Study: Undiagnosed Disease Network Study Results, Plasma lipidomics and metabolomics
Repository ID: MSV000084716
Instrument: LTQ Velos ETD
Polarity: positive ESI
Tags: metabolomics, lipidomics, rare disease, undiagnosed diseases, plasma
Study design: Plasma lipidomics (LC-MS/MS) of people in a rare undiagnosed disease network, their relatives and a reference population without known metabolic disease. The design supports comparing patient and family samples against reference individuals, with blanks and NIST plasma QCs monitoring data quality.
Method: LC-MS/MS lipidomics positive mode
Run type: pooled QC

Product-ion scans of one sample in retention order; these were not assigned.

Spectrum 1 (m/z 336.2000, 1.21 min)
Product m/z    Height
-----------------------------
97.065         57
99.045         43
127.069        28
138.092        33
156.117        36
159.064        39
221.819        28
318.170        49
318.208        100

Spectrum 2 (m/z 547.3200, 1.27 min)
Product m/z    Height
-----------------------------
123.093        9
227.177        9
254.997        9
341.239        9
346.972        11
403.204        10
417.290        57
427.163        17
447.248        9
449.201        22
459.282        11
470.183        13
484.385        12
487.259        37
488.460        9
489.326        21
501.115        16
512.254        33
528.658        30
529.399        100
530.242        77
541.265        11

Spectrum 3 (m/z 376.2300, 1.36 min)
Product m/z    Height
-----------------------------
97.094         12
99.073         31
109.123        3
111.038        5
113.101        10
115.052        7
123.139        5
141.120        7
157.033        44
169.112        8
171.057        4
183.153        4
215.222        3
246.158        6
299.116        8
313.267        6
316.161        5
331.317        6
340.207        5
341.168        35
357.746        6
359.087        100

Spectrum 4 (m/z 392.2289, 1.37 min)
Product m/z    Height
-----------------------------
97.081         20
99.081         24
111.143        9
113.121        23
115.083        12
123.140        10
125.131        9
127.135        7
141.108        10
149.084        11
157.056        21
169.129        8
171.091        11
181.149        7
280.239        10
329.241        13
332.275        9
341.346        8
357.272        35
374.250        55
375.185        100
392.231        23

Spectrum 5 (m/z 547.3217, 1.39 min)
Product m/z    Height
-----------------------------
283.193        9
301.218        9
329.214        12
343.209        13
345.342        11
374.197        12
415.371        10
417.257        49
427.190        11
449.105        26
459.354        19
470.387        11
471.370        13
487.211        29
489.232        19
501.285        11
503.212        21
511.209        14
512.277        36
528.730        37
529.468        100
530.283        71

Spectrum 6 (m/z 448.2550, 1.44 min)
Product m/z    Height
-----------------------------
97.075         13
99.029         20
101.062        8
109.051        14
111.032        10
113.021        12
114.994        17
123.026        15
125.050        9
141.020        9
157.048        14
169.073        24
187.151        12
243.134        8
301.084        8
318.216        35
371.198        17
385.167        13
403.075        18
413.198        34
430.418        32
431.220        100

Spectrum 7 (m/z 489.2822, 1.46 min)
Product m/z    Height
-----------------------------
123.083        13
285.134        10
299.166        11
357.189        10
359.232        33
385.311        10
391.169        20
401.250        16
412.122        12
425.260        11
426.280        20
429.229        19
431.208        23
443.347        10
444.192        11
445.248        14
453.338        15
454.271        22
461.340        10
471.242        100
472.275        98
480.820        89

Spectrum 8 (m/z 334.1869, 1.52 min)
Product m/z    Height
-----------------------------
97.018         24
99.126         8
101.053        28
111.105        18
113.145        28
115.113        14
123.079        9
131.063        14
139.044        7
141.092        11
149.068        18
155.172        10
157.104        19
167.163        11
169.113        34
171.141        28
204.121        8
215.219        13
270.961        12
299.141        28
316.280        63
317.220        100

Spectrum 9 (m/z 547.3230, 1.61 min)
Product m/z    Height
-----------------------------
345.300        8
357.192        13
415.277        11
417.269        55
427.214        11
433.206        11
441.250        9
449.113        22
459.205        18
470.289        8
471.243        10
483.316        10
485.386        12
487.094        18
489.387        21
501.385        14
503.364        14
512.178        39
528.589        33
529.329        100
530.341        90
532.325        8

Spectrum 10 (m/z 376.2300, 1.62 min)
Product m/z    Height
-----------------------------
97.131         12
99.047         32
101.105        4
108.990        5
111.000        6
113.036        11
115.086        7
123.033        6
125.019        3
127.143        4
141.038        5
157.096        50
169.073        8
183.208        4
246.219        8
299.197        9
313.225        8
317.165        3
331.099        10
341.098        50
358.404        20
359.180        100

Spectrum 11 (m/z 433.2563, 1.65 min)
Product m/z    Height
-----------------------------
97.099         10
99.077         17
111.078        6
113.070        11
115.110        7
123.073        13
127.038        6
141.170        6
155.154        6
156.967        13
169.130        8
170.988        7
304.303        8
357.372        6
359.144        8
371.366        7
374.335        7
383.334        7
389.261        12
399.229        29
416.384        22
417.248        100

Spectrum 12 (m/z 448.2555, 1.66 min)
Product m/z    Height
-----------------------------
97.086         11
99.064         9
109.021        9
111.096        11
113.042        12
115.120        19
123.089        12
125.043        9
141.054        9
155.174        9
157.129        14
169.069        24
187.081        9
204.087        7
318.170        38
371.229        13
381.272        7
385.127        17
403.175        11
413.212        36
430.356        27
431.191        100

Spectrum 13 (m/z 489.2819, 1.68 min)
Product m/z    Height
-----------------------------
209.136        10
269.027        14
283.262        10
357.192        16
359.148        22
369.108        9
389.271        10
391.062        17
401.197        21
412.278        12
426.348        13
427.344        10
429.109        24
431.228        25
443.217        11
444.422        10
445.329        15
453.267        10
454.317        34
471.225        100
472.195        82
480.852        76

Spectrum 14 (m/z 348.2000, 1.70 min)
Product m/z    Height
-----------------------------
95.054         5
109.050        7
113.104        12
115.116        3
127.124        3
157.159        6
169.166        8
185.207        7
187.121        5
229.184        8
271.149        8
273.301        6
285.198        6
287.263        4
288.247        4
290.029        5
295.263        3
297.197        3
302.359        4
303.319        4
312.984        29
331.228        100

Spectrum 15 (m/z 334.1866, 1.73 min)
Product m/z    Height
-----------------------------
97.111         36
101.129        29
109.083        11
111.030        17
115.124        25
123.163        25
131.073        6
149.069        10
153.054        9
155.109        10
157.086        25
171.147        23
187.196        5
204.226        7
215.097        7
229.084        7
257.192        11
259.077        9
289.254        9
299.224        17
316.266        37
317.255        100

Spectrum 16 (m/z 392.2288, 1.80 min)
Product m/z    Height
-----------------------------
97.001         19
99.018         26
101.089        11
111.119        9
113.026        34
115.011        13
123.078        11
126.978        8
141.140        9
149.106        12
157.077        27
169.069        11
262.255        11
280.138        10
329.189        11
332.266        9
341.249        11
356.393        9
357.241        39
373.276        13
374.313        49
375.149        100

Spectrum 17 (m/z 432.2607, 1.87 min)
Product m/z    Height
-----------------------------
97.085         3
99.067         4
111.027        4
113.023        3
123.097        3
157.027        4
171.070        3
302.238        4
355.163        5
369.133        7
381.217        4
387.107        8
397.128        16
413.651        4
415.153        100

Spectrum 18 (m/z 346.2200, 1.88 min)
Product m/z    Height
-----------------------------
99.076         4
113.105        8
123.122        4
269.178        5
283.161        8
295.331        7
301.231        9
311.227        10
328.116        10
329.179        100

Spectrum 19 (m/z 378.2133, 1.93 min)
Product m/z    Height
-----------------------------
97.054         26
99.126         52
101.124        17
111.028        23
113.079        27
115.149        33
123.133        24
125.139        13
141.150        20
155.094        13
157.117        48
159.107        15
171.204        10
248.245        33
315.183        12
318.228        19
333.248        13
334.209        10
342.214        14
343.278        34
360.342        68
361.224        100

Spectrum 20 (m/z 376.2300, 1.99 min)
Product m/z    Height
-----------------------------
97.061         12
99.041         37
101.099        4
109.081        5
111.090        6
113.042        10
115.069        6
123.077        6
125.046        4
141.059        5
157.069        53
169.078        8
171.108        5
246.163        5
299.113        7
301.178        5
313.317        6
316.219        4
331.278        10
341.193        35
358.402        23
359.173        100

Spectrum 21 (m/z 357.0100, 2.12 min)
Product m/z    Height
-----------------------------
241.071        3
247.174        5
253.106        1
295.030        14
296.950        20
310.039        4
311.023        41
311.974        2
313.114        5
338.047        3
339.039        26
340.133        1
357.015        100

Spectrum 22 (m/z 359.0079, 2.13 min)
Product m/z    Height
-----------------------------
243.057        4
247.171        19
269.056        5
295.888        10
297.048        42
297.990        7
298.970        51
311.974        15
313.005        100
314.981        19
340.228        19
341.031        84
342.103        12

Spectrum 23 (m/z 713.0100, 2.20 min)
Product m/z    Height
-----------------------------
354.884        12
357.048        5
358.959        8
615.282        3
667.031        6
677.511        6
694.401        9
695.436        100
696.446        20

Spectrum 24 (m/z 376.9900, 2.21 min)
Product m/z    Height
-----------------------------
99.044         4
286.999        71
316.972        8
319.136        3
330.989        100
376.994        58

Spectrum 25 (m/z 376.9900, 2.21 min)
Product m/z    Height
-----------------------------
99.094         16
113.126        4
157.050        25
158.181        6
165.119        4
177.077        4
203.034        4
221.167        5
277.158        5
295.017        6
313.268        9
317.142        12
319.274        9
330.928        100
332.144        5
335.341        4
341.300        12
342.234        8
349.131        5
359.197        85
360.198        27
369.204        24

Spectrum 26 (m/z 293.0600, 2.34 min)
Product m/z    Height
-----------------------------
197.066        44
215.064        100
242.996        17
261.026        97
275.046        64

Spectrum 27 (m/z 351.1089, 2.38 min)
Product m/z    Height
-----------------------------
109.051        4
123.075        5
137.082        4
165.195        4
193.063        5
195.065        3
223.173        4
237.132        7
251.117        4
263.198        4
287.240        7
289.230        9
291.182        7
293.194        10
305.196        10
309.093        4
315.316        17
316.166        3
333.159        100
334.102        4

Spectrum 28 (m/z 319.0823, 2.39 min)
Product m/z    Height
-----------------------------
97.048         8
99.105         9
109.141        6
127.135        5
157.082        13
163.131        7
169.191        8
191.122        9
193.142        5
223.133        10
241.175        6
245.217        6
259.313        5
273.290        16
274.968        7
277.194        8
283.200        16
284.209        7
291.360        11
300.231        6
301.176        100
302.156        88

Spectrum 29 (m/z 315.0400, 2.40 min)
Product m/z    Height
-----------------------------
187.043        8
219.050        4
255.155        17
268.280        3
269.272        19
273.165        5
279.223        7
283.008        77
287.151        23
297.096        100
298.153        14
300.049        6

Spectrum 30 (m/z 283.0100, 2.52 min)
Product m/z    Height
-----------------------------
89.041         46
123.022        7
133.031        88
177.071        100
195.073        19
209.041        7
221.142        11
225.179        6
237.273        4
239.078        17
265.177        35

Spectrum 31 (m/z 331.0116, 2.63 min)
Product m/z    Height
-----------------------------
98.984         2
103.013        2
104.992        15
132.987        4
141.002        1
145.105        2
147.003        1
164.931        1
173.019        4
175.033        2
177.016        1
180.978        1
186.059        3
212.124        1
217.083        3
249.023        1
249.109        6
262.982        3
271.092        4
273.110        4
298.987        3
331.012        100

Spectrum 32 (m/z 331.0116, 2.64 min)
Product m/z    Height
-----------------------------
169.124        7
175.209        7
187.013        5
197.230        5
203.179        8
205.157        9
227.044        6
231.136        7
248.020        9
249.162        93
253.144        14
263.088        18
264.216        5
271.096        32
273.211        11
285.189        4
287.241        5
295.219        6
298.975        100
312.162        5
313.231        64
314.208        10

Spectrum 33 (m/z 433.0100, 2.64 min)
Product m/z    Height
-----------------------------
104.992        50
133.086        5
186.996        100
268.916        6
268.999        18

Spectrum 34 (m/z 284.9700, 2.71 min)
Product m/z    Height
-----------------------------
104.992        28
120.967        100
120.987        9
123.042        18
137.058        10
155.068        8
164.930        63
181.084        15
186.913        11
197.079        27
198.032        6
202.887        92
202.970        26
203.030        15
203.066        9
211.096        9
225.037        10
226.027        19
226.905        6
241.081        6
243.114        9
266.879        7

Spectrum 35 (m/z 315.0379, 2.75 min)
Product m/z    Height
-----------------------------
123.142        6
181.133        6
183.091        7
185.983        5
187.096        9
189.129        4
209.162        5
211.037        6
219.193        6
225.081        6
227.150        14
233.053        29
241.017        9
255.048        14
268.221        5
269.137        13
271.118        9
279.168        6
283.077        100
287.137        12
297.116        57
298.175        27

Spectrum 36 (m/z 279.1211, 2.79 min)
Product m/z    Height
-----------------------------
103.084        6
123.068        11
149.167        5
165.207        6
167.023        4
177.066        7
179.169        6
191.077        58
196.975        7
201.192        9
205.100        18
215.072        6
217.179        8
219.106        25
221.086        26
233.164        18
235.213        12
243.182        14
247.107        6
251.225        12
261.167        100
262.137        4

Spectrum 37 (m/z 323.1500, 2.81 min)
Product m/z    Height
-----------------------------
123.060        21
137.120        13
175.110        9
179.228        9
191.093        9
193.114        33
207.110        8
209.053        73
221.206        9
223.089        42
235.126        37
241.099        8
245.130        9
249.135        16
251.123        12
261.194        7
263.078        100
265.141        24
277.270        18
287.258        9
291.042        11
305.194        79

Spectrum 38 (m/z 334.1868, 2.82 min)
Product m/z    Height
-----------------------------
97.109         41
99.120         25
109.118        19
111.113        9
113.131        26
115.128        17
123.085        16
131.105        16
141.156        17
149.082        12
157.158        26
167.138        14
169.180        31
171.101        26
257.145        13
271.249        15
274.096        23
275.197        24
276.129        10
299.176        18
316.201        64
317.223        100

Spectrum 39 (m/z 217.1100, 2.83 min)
Product m/z    Height
-----------------------------
63.065         4
107.137        4
129.046        6
129.994        3
135.102        4
145.184        7
147.143        6
155.125        26
157.130        10
158.123        6
159.154        13
171.133        9
173.203        82
175.178        25
176.003        5
183.164        4
189.192        30
199.071        100
200.072        12

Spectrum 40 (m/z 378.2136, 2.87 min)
Product m/z    Height
-----------------------------
97.047         26
99.087         39
111.076        22
112.945        26
115.072        26
123.136        24
141.096        17
156.988        41
159.050        11
231.145        11
248.207        19
290.245        13
315.179        17
318.219        20
320.320        19
332.256        12
333.205        10
342.221        11
343.081        29
346.191        15
360.156        61
361.153        100

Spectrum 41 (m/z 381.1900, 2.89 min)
Product m/z    Height
-----------------------------
123.055        20
137.052        16
179.021        13
181.168        11
193.133        26
195.102        14
207.186        11
209.057        39
223.066        27
235.183        10
237.115        11
251.076        26
267.090        48
281.150        36
293.206        44
307.189        17
321.139        54
323.126        23
335.185        21
345.218        17
363.228        100
381.185        94

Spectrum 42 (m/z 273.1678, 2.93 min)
Product m/z    Height
-----------------------------
109.134        4
113.129        6
153.127        4
163.152        5
169.089        5
173.144        5
177.207        5
185.133        5
199.196        6
209.172        4
213.172        19
215.170        19
217.187        6
227.244        29
229.233        6
231.170        18
237.044        7
238.154        5
241.214        11
245.125        24
255.153        100
256.115        56

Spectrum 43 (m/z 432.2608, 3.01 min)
Product m/z    Height
-----------------------------
113.084        4
157.158        6
213.197        5
269.148        4
302.965        8
321.078        4
333.191        5
345.292        10
356.360        5
370.334        4
373.086        16
375.188        7
377.143        5
382.308        5
387.347        10
388.264        7
389.404        8
397.319        8
398.230        8
401.136        5
415.266        67
416.207        100

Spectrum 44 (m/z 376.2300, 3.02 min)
Product m/z    Height
-----------------------------
99.047         34
109.086        5
111.044        7
113.011        14
115.059        8
123.058        6
125.050        5
127.102        5
137.104        4
141.085        5
157.060        56
169.162        9
171.008        5
183.133        4
246.247        4
299.163        9
313.269        8
316.291        6
331.164        10
341.117        44
358.372        23
359.221        100

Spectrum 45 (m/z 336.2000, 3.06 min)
Product m/z    Height
-----------------------------
97.065         84
99.044         53
101.060        100
115.076        86
115.100        37
121.884        35
123.080        50
131.071        89
141.092        51
229.940        33
277.140        42
289.689        30
298.869        35
318.212        78

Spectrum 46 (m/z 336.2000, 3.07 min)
Product m/z    Height
-----------------------------
97.121         21
99.009         10
101.040        21
113.030        9
115.109        13
123.117        8
131.111        17
206.176        5
222.211        6
245.169        5
266.189        6
269.254        6
276.260        13
277.138        41
278.149        7
285.183        6
290.206        10
294.283        7
300.248        13
301.303        11
318.314        100
319.252        61

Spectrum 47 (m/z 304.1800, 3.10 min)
Product m/z    Height
-----------------------------
95.126         4
97.064         8
99.075         10
101.115        4
109.095        6
111.132        5
123.071        4
137.037        6
157.052        4
169.120        5
183.230        3
185.171        4
215.174        6
227.195        5
229.109        4
241.094        7
244.169        4
259.247        3
269.180        15
286.230        28
287.112        100

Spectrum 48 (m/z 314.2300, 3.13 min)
Product m/z    Height
-----------------------------
85.028         17
135.090        3
153.124        9
255.141        100
296.202        4
297.113        9
314.234        61

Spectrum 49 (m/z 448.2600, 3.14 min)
Product m/z    Height
-----------------------------
97.067         13
99.113         15
101.131        6
109.100        11
113.024        8
115.089        13
123.106        14
125.058        6
127.110        8
141.098        10
157.136        14
169.140        17
204.124        9
318.212        26
371.225        16
385.292        10
397.318        7
403.167        12
413.311        27
429.335        6
430.317        27
431.241        100

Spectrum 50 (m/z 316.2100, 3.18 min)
Product m/z    Height
-----------------------------
176.175        14
189.108        4
216.090        100
239.173        8
253.149        3
256.217        12
257.132        36
260.117        8
270.288        4
271.181        6
281.177        9
298.109        14
299.093        81
316.207        52

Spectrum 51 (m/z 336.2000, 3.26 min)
Product m/z    Height
-----------------------------
97.119         19
99.069         7
101.104        18
113.019        16
115.125        10
123.138        9
131.126        6
141.166        11
153.145        5
157.078        8
171.019        5
236.206        6
248.174        10
276.199        6
277.136        40
278.181        8
285.165        5
300.318        6
301.205        10
318.220        100
319.245        81
321.188        5

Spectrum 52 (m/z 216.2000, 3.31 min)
Product m/z    Height
-----------------------------
86.065         4
100.058        100
104.109        7
156.195        5
158.050        6
170.171        11
173.164        3
174.082        5
175.098        5
180.171        4
187.918        12
198.190        67
199.191        59

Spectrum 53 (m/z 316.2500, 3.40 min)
Product m/z    Height
-----------------------------
85.043         22
155.149        10
257.180        100
299.117        9

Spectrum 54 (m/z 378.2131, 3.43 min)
Product m/z    Height
-----------------------------
95.109         16
97.090         41
99.124         60
101.000        31
113.045        48
115.073        44
123.106        38
137.116        16
141.118        35
153.077        12
157.166        76
159.071        17
171.142        13
231.001        15
248.171        40
290.202        15
315.252        23
318.265        22
343.232        35
359.710        24
360.313        63
361.200        100

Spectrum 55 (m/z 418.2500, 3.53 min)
Product m/z    Height
-----------------------------
97.105         6
99.138         11
111.144        6
113.043        6
115.110        4
123.081        8
125.100        6
139.022        6
157.099        8
169.050        5
288.222        5
313.159        4
330.254        3
341.193        15
343.179        5
355.198        11
358.285        7
367.185        4
373.088        16
383.282        24
400.477        21
401.217        100

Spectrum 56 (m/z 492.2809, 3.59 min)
Product m/z    Height
-----------------------------
293.126        9
307.154        10
319.191        12
321.235        15
323.097        11
335.252        15
349.172        11
363.197        19
393.312        18
395.211        10
405.204        24
429.236        9
433.263        53
435.323        24
447.377        14
449.234        11
457.178        17
458.255        13
474.664        42
475.292        93
476.233        32
492.277        100

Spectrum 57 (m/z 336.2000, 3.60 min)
Product m/z    Height
-----------------------------
97.111         15
113.084        6
115.108        13
123.138        10
124.070        10
157.156        7
178.166        8
196.151        6
215.189        28
220.007        7
248.279        12
273.137        13
277.296        7
278.245        7
290.353        8
291.245        9
294.259        8
300.274        21
301.142        12
308.228        7
318.266        100
319.210        59

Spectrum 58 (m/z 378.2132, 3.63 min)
Product m/z    Height
-----------------------------
95.115         26
97.122         32
99.046         66
101.118        35
111.125        40
113.096        37
115.125        59
123.107        33
137.135        16
139.139        18
141.098        42
142.135        26
157.089        47
159.071        17
171.105        13
179.124        13
231.013        18
248.159        32
318.213        11
343.167        37
360.162        65
361.253        100

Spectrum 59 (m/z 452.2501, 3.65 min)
Product m/z    Height
-----------------------------
97.043         22
98.994         42
111.105        15
113.029        38
115.103        11
123.048        28
157.025        22
223.054        10
320.960        12
322.251        15
364.208        11
387.170        10
388.182        48
392.155        23
395.197        36
396.119        56
416.504        13
417.288        12
418.281        17
433.300        42
434.245        100
435.205        47

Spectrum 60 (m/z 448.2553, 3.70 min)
Product m/z    Height
-----------------------------
97.025         15
99.058         16
109.053        11
111.037        12
113.016        13
115.069        14
123.083        15
139.151        7
141.166        11
157.060        13
169.071        31
204.083        10
243.007        7
318.281        31
371.143        15
385.231        14
397.239        8
403.228        16
413.192        29
429.453        16
430.510        44
431.182        100

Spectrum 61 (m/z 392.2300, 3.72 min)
Product m/z    Height
-----------------------------
99.050         26
101.036        10
111.071        10
113.119        24
115.017        11
123.077        11
125.137        7
131.059        7
137.164        6
157.135        27
167.157        6
262.222        7
316.860        7
329.292        17
332.336        13
341.119        9
347.262        9
357.077        35
373.384        10
374.291        48
375.222        100
392.234        36

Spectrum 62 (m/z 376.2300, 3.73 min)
Product m/z    Height
-----------------------------
97.072         10
99.044         37
109.066        5
111.054        6
113.106        9
115.085        6
123.071        6
125.102        5
141.129        6
155.112        5
157.038        48
169.074        10
171.076        5
183.138        4
246.112        5
299.153        7
313.273        10
331.027        11
341.169        44
357.386        4
358.391        21
359.190        100

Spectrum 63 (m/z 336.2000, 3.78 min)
Product m/z    Height
-----------------------------
95.104         5
99.134         8
101.040        5
111.134        5
113.028        8
115.142        11
123.063        10
131.141        7
139.183        4
155.063        4
177.172        5
180.160        4
206.222        5
222.159        9
272.706        7
276.210        11
278.342        5
290.055        12
291.236        7
301.194        6
318.205        100
319.214        41
